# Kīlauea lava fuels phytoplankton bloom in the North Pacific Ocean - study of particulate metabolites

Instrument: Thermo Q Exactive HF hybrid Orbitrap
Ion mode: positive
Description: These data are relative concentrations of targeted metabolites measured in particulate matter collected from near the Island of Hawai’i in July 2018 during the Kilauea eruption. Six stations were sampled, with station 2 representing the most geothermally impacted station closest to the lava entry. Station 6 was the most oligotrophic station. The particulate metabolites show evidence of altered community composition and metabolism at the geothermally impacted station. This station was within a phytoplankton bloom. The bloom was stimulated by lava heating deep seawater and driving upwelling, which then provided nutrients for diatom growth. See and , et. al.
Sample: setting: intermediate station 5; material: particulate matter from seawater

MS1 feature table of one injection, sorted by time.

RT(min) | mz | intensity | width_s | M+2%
15.92 | 144.967 | 3.7e4 | 7 | -
15.95 | 183.034 | 4.2e4 | 179 | -
16.00 | 722.017 | 5.4e4 | 195 | -
16.08 | 715.064 | 1.4e5 | 217 | -
16.12 | 224.988 | 4.7e4 | 478 | -
16.12 | 338.050 | 5.5e4 | 200 | -
16.18 | 144.996 | 4.5e4 | 11 | -
16.22 | 216.096 | 6.1e4 | 35 | -
16.22 | 198.185 | 4.8e4 | 105 | -
16.22 | 140.143 | 4.2e4 | 106 | -
16.23 | 717.061 | 8.3e4 | 197 | -
16.23 | 187.126 | 7.5e4 | 118 | -
16.23 | 101.079 | 5.0e4 | 122 | -
16.23 | 172.152 | 5.7e4 | 106 | -
16.23 | 340.047 | 4.6e4 | 188 | -
16.23 | 336.053 | 3.5e4 | 70 | -
16.24 | 186.185 | 5.5e4 | 109 | -
16.24 | 218.157 | 3.5e4 | 173 | -
16.28 | 144.138 | 7.1e4 | 310 | -
16.28 | 144.970 | 4.8e4 | 4 | -
16.29 | 124.043 | 4.0e4 | 2 | -
16.30 | 152.057 | 5.2e4 | 239 | -
16.35 | 713.067 | 1.8e5 | 212 | -
16.35 | 709.073 | 8.9e4 | 198 | -
16.35 | 297.936 | 5.4e4 | 76 | -
16.35 | 714.028 | 4.8e4 | 183 | -
16.36 | 720.020 | 8.2e4 | 208 | -
16.37 | 711.070 | 1.5e5 | 213 | -
16.38 | 198.965 | 9.0e4 | 156 | -
16.38 | 343.006 | 6.1e4 | 172 | -
16.38 | 354.932 | 5.7e4 | 208 | -
16.39 | 314.868 | 3.3e4 | 63 | -
16.40 | 115.059 | 4.5e4 | 31 | -
16.41 | 216.096 | 4.6e4 | 44 | -
16.42 | 215.897 | 5.7e4 | 172 | -
16.43 | 718.023 | 1.1e5 | 211 | -
16.43 | 217.894 | 6.1e4 | 168 | -
16.43 | 341.009 | 3.4e4 | 158 | -
16.43 | 719.058 | 4.0e4 | 177 | -
16.46 | 144.971 | 5.1e4 | 4 | -
